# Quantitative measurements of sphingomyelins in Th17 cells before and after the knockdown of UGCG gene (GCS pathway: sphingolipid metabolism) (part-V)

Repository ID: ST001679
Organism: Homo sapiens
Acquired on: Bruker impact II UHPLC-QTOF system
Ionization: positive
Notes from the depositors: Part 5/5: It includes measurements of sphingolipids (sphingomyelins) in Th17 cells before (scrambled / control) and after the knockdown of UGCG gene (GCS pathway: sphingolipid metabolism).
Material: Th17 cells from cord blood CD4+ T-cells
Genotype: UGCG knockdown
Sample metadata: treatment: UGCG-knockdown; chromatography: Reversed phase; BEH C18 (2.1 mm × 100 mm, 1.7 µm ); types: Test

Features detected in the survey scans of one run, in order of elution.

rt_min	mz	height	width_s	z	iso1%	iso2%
4.07	455.289	9.4e2	7	-	-	-
4.07	742.566	8.2e2	5	-	-	-
4.07	337.269	3.0e3	5	1	33	-
4.07	315.287	2.0e3	6	1	26	-
4.07	419.371	1.8e3	8	1	33	-
4.07	239.235	1.2e3	5	-	-	-
4.07	688.496	7.8e2	4	-	-	-
4.07	603.425	7.4e2	5	2	84	-
4.07	297.277	7.4e2	7	-	-	-
4.08	522.202	4.8e3	4	1	52	33
4.08	257.246	1.7e3	6	-	-	-
4.08	523.337	1.2e3	5	-	-	-
4.08	582.491	1.2e3	6	-	-	-
4.08	401.339	1.1e3	4	-	-	-
4.08	381.275	8.2e2	4	-	-	-
4.08	507.362	7.5e2	6	-	-	-
4.09	524.449	5.3e3	5	1	32	-
4.09	706.499	4.6e3	6	1	44	18
4.09	429.087	1.6e3	5	1	37	-
4.09	569.190	1.0e3	4	-	-	-
4.09	519.136	8.3e2	3	-	-	-
4.10	500.296	4.6e3	4	1	42	22
4.10	507.323	3.7e3	4	1	35	42
4.10	698.538	9.5e2	4	-	-	-
4.10	650.481	8.4e2	4	-	-	-
4.11	484.322	4.7e3	4	1	36	17
4.11	568.189	1.5e3	4	-	-	-
4.11	299.293	1.1e3	6	-	-	-
4.13	453.204	5.8e3	5	1	30	50
4.13	436.340	4.7e3	5	1	38	10
4.13	386.270	3.9e3	11	1	32	-
4.13	449.335	3.9e3	5	-	-	-
4.13	521.191	1.4e3	4	-	-	-
4.13	431.274	1.4e3	5	-	-	-
4.13	432.278	1.1e3	10	-	-	-
4.13	581.410	8.9e2	5	2	64	-
4.13	511.256	7.5e2	5	-	-	-
4.13	397.327	2.1e3	6	1	32	-
4.13	691.415	1.8e3	5	1	48	-
4.13	576.496	1.1e3	4	-	-	-
4.13	520.432	1.0e3	4	1	37	-
4.14	480.424	4.6e3	5	1	35	-
4.14	700.509	2.0e3	5	1	44	-
4.15	538.466	1.2e3	6	1	41	-
4.15	559.398	1.1e3	6	2	97	-
4.15	654.512	8.9e2	5	1	61	-
4.16	336.323	1.3e3	4	1	33	-
4.17	610.486	1.3e3	5	1	42	-
4.17	824.563	1.0e3	5	2	71	-
4.18	783.570	3.7e3	4	1	46	18
4.18	684.559	8.4e2	6	-	-	-
4.18	259.189	4.3e3	5	1	24	-
4.18	436.397	2.9e3	5	1	26	-
4.18	433.237	2.5e3	5	1	27	53
4.18	241.179	2.2e3	5	-	-	-
4.18	407.200	1.3e3	14	-	-	-
4.18	734.555	9.6e2	7	1	70	-
4.19	953.549	9.7e2	6	1	77	-
4.19	749.532	8.9e2	5	-	-	-
4.19	430.386	7.7e2	10	-	-	-
4.20	359.314	4.1e3	5	1	30	-
4.20	341.304	3.6e3	5	1	22	-
4.20	750.524	2.0e3	5	1	57	31
4.20	419.371	1.6e3	5	-	-	-
4.20	494.439	1.2e3	6	1	42	-
4.20	537.384	8.6e2	6	2	89	-
4.20	640.533	8.2e2	5	-	-	-
4.21	379.204	1.2e3	6	-	-	-
4.21	362.925	7.9e2	57	-	-	-
4.22	1036.763	9.8e2	5	1	66	-
4.23	939.589	2.7e3	4	1	61	18
4.23	371.100	2.3e3	7	1	39	26
4.23	478.176	1.5e3	3	-	-	-
4.23	800.579	1.0e3	12	1	62	-
4.23	803.053	8.8e2	7	-	-	-
4.24	392.371	2.2e3	4	1	27	-
4.24	566.460	1.5e3	5	-	-	-
4.24	780.538	1.2e3	8	2	72	-
4.24	439.295	1.0e3	4	-	-	-
4.24	387.231	7.8e2	6	-	-	-
4.24	505.388	5.2e3	4	2	62	-
4.24	759.026	9.5e2	8	-	-	-
4.24	401.340	9.2e2	4	-	-	-
4.25	992.737	1.6e3	4	1	60	-
4.25	596.507	9.4e2	6	1	44	-
4.25	374.324	7.7e2	7	-	-	-
4.26	522.434	2.2e3	4	1	26	-
4.26	448.117	1.5e3	4	-	-	-
4.26	395.254	1.5e3	5	-	-	-
4.26	489.143	1.1e3	4	-	-	-
4.27	433.386	4.2e3	5	1	38	-
4.27	506.392	9.6e2	6	-	-	-
4.27	325.310	8.5e2	3	-	-	-
4.28	483.375	3.5e3	4	2	60	-
4.28	450.414	2.5e3	6	1	44	-
4.28	521.116	1.9e3	4	-	-	-
4.28	948.713	1.7e3	4	1	57	22
4.28	522.117	1.2e3	3	-	-	-
4.28	353.301	1.2e3	6	-	-	-
4.28	644.424	9.0e2	4	-	-	-
4.28	515.371	8.3e2	5	2	63	-
4.28	443.254	8.2e2	6	-	-	-
4.28	429.087	8.1e2	5	-	-	-
4.29	660.398	1.3e3	5	-	-	-
4.29	538.143	1.2e3	7	1	57	-
4.29	845.586	7.9e2	6	1	55	-
4.29	331.319	2.7e3	4	-	-	-
4.29	723.140	2.1e3	4	1	70	53
4.29	736.512	1.5e3	6	2	56	-
4.29	686.413	1.1e3	5	1	33	-
4.29	473.316	7.6e2	5	-	-	-
4.30	904.689	2.0e3	4	1	59	23
4.30	461.363	2.0e3	4	2	63	-
4.31	983.556	2.0e3	4	1	66	26
4.31	478.409	1.5e3	5	-	-	-
4.31	968.680	8.1e2	5	1	73	-
4.32	552.481	1.2e3	6	-	-	-
4.33	423.322	7.7e2	5	-	-	-
4.34	489.311	2.7e3	4	1	28	-
4.34	860.663	2.5e3	5	1	56	17
4.34	714.499	1.1e3	8	2	81	-
4.34	527.266	1.0e3	4	-	-	-
4.35	497.256	4.3e3	4	1	34	-
4.35	481.282	1.7e3	4	-	-	-
4.35	562.248	1.5e3	5	1	42	52
4.35	692.987	1.1e3	5	2	57	-
4.35	517.353	9.9e2	4	1	47	-
4.35	457.306	3.0e3	5	1	38	-
4.35	476.327	1.8e3	4	1	39	-
4.35	441.332	1.8e3	5	1	43	-
4.35	400.286	1.7e3	13	-	-	-
4.35	421.216	1.1e3	11	-	-	-
4.36	439.342	1.2e3	5	-	-	-
4.36	434.383	1.1e3	4	-	-	-
4.36	806.505	1.0e3	4	1	57	-
4.37	801.550	2.7e3	3	1	58	21
4.37	816.638	2.5e3	5	1	60	-
4.37	226.950	1.7e3	138	-	-	-
4.37	846.445	1.2e3	4	1	52	63
4.37	692.485	1.1e3	7	1	54	-
4.37	384.330	9.7e2	6	-	-	-
4.37	924.656	9.3e2	4	1	61	-
4.38	508.455	2.7e3	7	1	32	-
4.38	440.293	1.5e3	5	-	-	-
4.38	440.356	8.4e2	46	-	-	-
4.39	402.339	8.7e2	4	-	-	-
4.39	424.321	8.6e2	8	-	-	-
4.40	670.472	9.7e2	8	2	72	-
4.40	466.309	9.3e2	4	-	-	-
4.40	368.329	9.2e2	5	-	-	-
4.40	467.242	7.4e2	5	-	-	-
4.41	772.611	2.9e3	4	1	42	17
4.41	734.531	1.0e3	6	1	42	-
4.41	411.285	8.8e2	4	-	-	-
4.41	385.343	8.2e2	5	-	-	-
4.41	275.005	7.8e2	28	-	-	-
4.41	395.311	9.0e2	4	-	-	-
4.42	674.473	1.7e3	12	1	55	25
4.42	483.217	1.1e3	5	1	38	-
4.42	240.966	9.5e2	47	-	-	-
4.43	748.544	1.4e3	13	1	61	-
4.43	880.630	1.4e3	4	1	41	-
4.45	728.586	3.1e3	5	1	48	12
4.46	794.587	1.7e3	5	1	56	-
4.46	242.924	1.1e3	104	-	-	-
4.46	467.409	8.4e2	4	-	-	-
4.46	302.249	1.2e3	4	-	-	-
4.47	595.393	7.4e2	3	-	-	-
4.48	684.559	2.7e3	4	1	60	-
4.48	786.564	9.6e2	19	-	-	-
4.49	488.393	2.5e3	4	1	36	-
4.50	509.322	3.8e3	4	1	32	21
4.50	493.348	1.2e3	5	-	-	-
4.50	836.606	9.4e2	5	1	60	-
4.50	585.389	9.3e2	7	-	-	-
4.51	345.335	2.1e3	5	1	26	-
4.51	636.457	1.6e3	5	-	-	-
4.53	566.496	2.0e3	6	1	51	-
4.53	307.032	1.8e3	9	-	-	-
4.53	662.473	1.2e3	7	1	55	-
4.53	396.325	1.1e3	6	-	-	-
4.53	475.389	9.1e2	5	-	-	-
4.54	456.439	4.2e3	4	1	30	-
4.54	640.534	3.0e3	5	1	44	-
4.54	437.433	9.3e2	5	-	-	-
4.55	787.568	7.3e2	12	-	-	-
4.56	312.324	2.7e3	5	-	-	-
4.56	646.413	8.5e2	8	-	-	-
4.57	519.137	4.4e3	4	1	51	40
4.57	382.106	2.5e3	72	-	-	-
4.57	595.427	8.9e2	8	2	91	-
4.57	792.572	8.4e2	9	1	59	-
4.57	700.489	8.2e2	17	-	-	-
4.57	761.579	7.5e2	7	-	-	-
4.57	608.462	4.4e3	4	1	42	-
4.57	522.261	3.6e3	6	1	39	47
4.57	596.507	3.1e3	5	1	39	-
4.57	642.207	1.6e3	4	-	-	-
4.57	495.234	1.4e3	7	-	-	-
4.57	527.224	1.3e3	4	-	-	-
